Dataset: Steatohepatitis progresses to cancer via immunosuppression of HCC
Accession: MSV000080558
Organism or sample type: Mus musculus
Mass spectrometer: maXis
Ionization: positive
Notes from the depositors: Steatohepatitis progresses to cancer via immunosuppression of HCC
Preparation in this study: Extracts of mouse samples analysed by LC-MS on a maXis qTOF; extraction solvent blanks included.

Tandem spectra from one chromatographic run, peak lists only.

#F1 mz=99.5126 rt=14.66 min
> 74.9406  2.41
> 78.9986  5.87
> 88.0053  41.65
> 89.0019  13.99
> 97.0095  100.00
> 98.0069  21.80

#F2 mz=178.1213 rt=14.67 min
> 112.9133  7.24
> 114.0901  10.53
> 119.0452  19.08
> 120.0540  9.87
> 130.9541  7.24
> 135.9232  10.20
> 153.9351  7.57
> 155.9329  13.82
> 173.9727  9.87
> 178.1195  100.00

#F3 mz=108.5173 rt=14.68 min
> 74.9366  8.73
> 86.0033  9.45
> 86.9956  12.00
> 90.9453  9.09
> 96.0084  65.09
> 97.0072  38.18
> 98.0140  100.00
> 98.9527  10.91
> 106.0125  28.74
> 107.0160  18.91

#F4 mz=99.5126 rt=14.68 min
> 74.9388  2.09
> 78.9991  8.18
> 87.0084  2.82
> 88.0046  40.72
> 89.0017  10.18
> 90.0010  2.27
> 96.0101  2.73
> 97.0096  100.00
> 98.0076  31.54

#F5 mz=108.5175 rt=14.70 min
> 77.9864  10.75
> 86.0066  11.11
> 87.0041  96.04
> 90.9061  10.39
> 90.9465  10.75
> 95.0132  13.26
> 96.0104  57.32
> 98.0136  100.00
> 105.0137  17.20
> 106.0124  21.14

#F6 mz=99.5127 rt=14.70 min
> 74.9388  5.98
> 78.9995  23.62
> 87.0049  15.50
> 88.0036  28.39
> 88.0270  2.71
> 89.0009  8.40
> 90.9480  2.71
> 97.0093  100.00
> 97.9647  3.45
> 98.0082  29.03

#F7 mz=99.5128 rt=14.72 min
> 77.9999  17.02
> 82.9983  5.52
> 87.0053  100.00
> 88.0058  32.54
> 88.9956  5.37
> 90.9481  8.51
> 95.0104  4.03
> 96.0094  69.38
> 97.0105  89.84
> 98.0072  14.10

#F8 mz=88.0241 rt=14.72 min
> 77.0034  12.28
> 77.0218  12.28
> 78.0017  64.90
> 82.9977  11.84
> 86.0079  100.00
> 88.0232  10.96

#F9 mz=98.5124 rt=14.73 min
> 78.0003  11.74
> 86.0063  7.78
> 86.9053  2.52
> 87.0045  96.92
> 88.0047  12.89
> 90.9474  11.30
> 95.0132  3.89
> 95.9816  2.66
> 96.0101  100.00
> 97.0112  14.98

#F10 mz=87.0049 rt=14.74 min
> 75.0107  51.18
> 77.0048  39.54
> 87.0055  100.00

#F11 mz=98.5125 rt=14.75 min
> 78.0005  12.74
> 86.0085  6.77
> 87.0053  100.00
> 88.0040  2.38
> 89.0956  1.77
> 90.0118  1.77
> 90.9470  5.44
> 95.0132  10.24
> 96.0096  80.37
> 97.0093  6.77

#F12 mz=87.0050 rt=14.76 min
> 75.0141  19.36
> 77.0017  21.66
> 78.0010  24.42
> 84.0213  17.97
> 87.0044  100.00

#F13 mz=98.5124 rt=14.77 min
> 78.0009  4.70
> 86.0073  6.26
> 87.0049  100.00
> 88.0060  6.05
> 88.9666  1.63
> 90.0955  1.38
> 90.9486  6.40
> 95.0117  7.46
> 96.0100  86.38
> 97.0093  4.63

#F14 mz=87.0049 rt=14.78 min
> 77.0009  16.22
> 81.9998  16.75
> 84.0152  11.51
> 87.0052  100.00

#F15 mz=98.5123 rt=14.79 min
> 77.0011  3.08
> 77.9993  12.83
> 82.9986  2.07
> 86.0060  6.28
> 87.0052  100.00
> 88.0055  2.07
> 90.9485  9.06
> 95.0135  5.26
> 96.0095  89.75
> 97.0094  4.06

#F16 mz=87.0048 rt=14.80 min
> 77.0021  26.09
> 78.0011  26.81
> 82.0011  19.57
> 84.0164  34.79
> 85.0085  19.57
> 87.0042  100.00

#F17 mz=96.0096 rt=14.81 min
> 86.0063  43.08
> 87.0048  100.00
> 94.0079  44.46

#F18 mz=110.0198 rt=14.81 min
> 78.0005  10.35
> 86.0071  9.00
> 87.0049  100.00
> 96.0097  67.38
> 97.0098  4.73
> 98.0150  11.54
> 99.0132  35.25
> 99.9479  5.20
> 105.0149  7.75
> 108.0183  6.15

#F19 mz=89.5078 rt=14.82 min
> 77.9999  6.03
> 86.0072  8.25
> 87.0049  100.00

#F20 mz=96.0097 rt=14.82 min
> 77.9983  14.45
> 86.0050  100.00
> 87.0097  20.23
> 94.0073  41.63

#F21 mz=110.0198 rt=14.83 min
> 78.0005  8.81
> 82.9968  3.70
> 86.0076  8.20
> 87.0047  100.00
> 95.0117  4.79
> 96.0095  62.21
> 98.0146  12.93
> 99.0132  35.42
> 99.9476  5.76
> 105.0144  5.93

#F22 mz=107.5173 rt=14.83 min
> 75.0115  12.18
> 77.0051  8.70
> 78.0004  6.96
> 81.9976  9.13
> 85.0093  3.91
> 86.0076  100.00
> 87.0039  20.87
> 93.0210  37.82
> 95.0119  39.14
> 95.9881  5.65

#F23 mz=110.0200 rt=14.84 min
> 78.0000  14.37
> 86.0074  6.71
> 87.0050  100.00
> 95.0115  4.71
> 96.0097  60.94
> 97.0108  3.26
> 98.0142  12.48
> 99.0134  23.13
> 99.9488  4.04
> 105.0149  6.05

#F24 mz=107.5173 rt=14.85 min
> 82.0003  16.43
> 82.9853  7.78
> 86.0074  100.00
> 87.0049  8.36
> 93.0197  10.95
> 95.0118  67.72
> 96.0111  25.07
> 97.0070  7.78
> 98.0157  13.26
> 104.0147  9.22

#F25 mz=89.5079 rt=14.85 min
> 77.0022  1.41
> 78.0000  7.23
> 86.0075  7.84
> 87.0051  100.00
> 88.0078  1.16

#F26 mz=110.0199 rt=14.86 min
> 78.0006  7.75
> 86.0084  4.23
> 87.0047  100.00
> 95.0120  5.36
> 96.0097  68.31
> 97.0092  5.72
> 98.0130  7.89
> 99.0134  36.18
> 99.9482  3.82
> 105.0151  6.36

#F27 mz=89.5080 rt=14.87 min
> 78.0002  6.16
> 86.0074  7.25
> 87.0050  100.00
> 88.0075  1.88

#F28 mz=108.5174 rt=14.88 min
> 77.9996  8.31
> 86.0068  3.84
> 87.0049  100.00
> 90.9483  1.96
> 95.0132  6.37
> 96.0095  56.25
> 98.0144  3.11
> 99.0124  2.80
> 99.9480  4.53
> 105.0140  8.64

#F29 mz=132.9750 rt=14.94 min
> 86.0971  100.00
> 98.0090  9.40
> 112.0152  6.60
> 112.0264  10.15
> 113.9638  54.09
> 115.9624  9.90
> 116.9723  9.40
> 118.8890  8.12
> 121.9658  17.51
> 131.0426  9.14

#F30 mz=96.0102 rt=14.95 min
> 78.0006  13.55
> 82.9981  2.14
> 85.0068  2.95
> 86.0077  9.83
> 87.0051  100.00
> 88.0090  1.71
> 88.9567  2.14
> 90.9487  5.87
> 94.0655  1.67
> 96.0100  66.50

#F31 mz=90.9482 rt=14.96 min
> 74.9348  1.50
> 76.9337  1.29
> 78.0005  6.01
> 81.9346  1.29
> 87.0052  100.00
> 87.9360  1.43
> 88.0065  3.79
> 88.0250  2.65
> 88.9526  4.94
> 90.9485  14.89

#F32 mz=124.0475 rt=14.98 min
> 80.0517  15.30
> 84.9597  53.27
> 90.9493  100.00
> 99.9492  96.04
> 100.9430  18.98
> 108.9576  25.22
> 113.9654  16.71
> 116.9717  22.67
> 117.9575  48.73
> 122.0929  14.73

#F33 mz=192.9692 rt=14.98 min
> 103.9545  17.91
> 115.9530  16.92
> 116.9657  26.37
> 123.9655  24.38
> 132.9633  26.86
> 164.9829  100.00
> 165.9939  34.33
> 166.9794  25.88
> 168.9577  20.90
> 174.9789  30.83

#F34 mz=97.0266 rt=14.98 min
> 77.9996  10.78
> 82.9967  1.80
> 86.0068  5.64
> 87.0052  100.00
> 88.0060  1.49
> 88.0225  1.92
> 88.9527  3.16
> 90.9485  16.74
> 95.0111  7.75
> 95.0681  2.05

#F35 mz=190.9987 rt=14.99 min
> 88.9540  18.12
> 100.9611  14.56
> 109.9278  15.36
> 112.9477  19.29
> 121.9734  14.56
> 138.9926  14.97
> 149.9379  18.51
> 164.9838  100.00
> 165.9566  20.47
> 165.9868  20.08
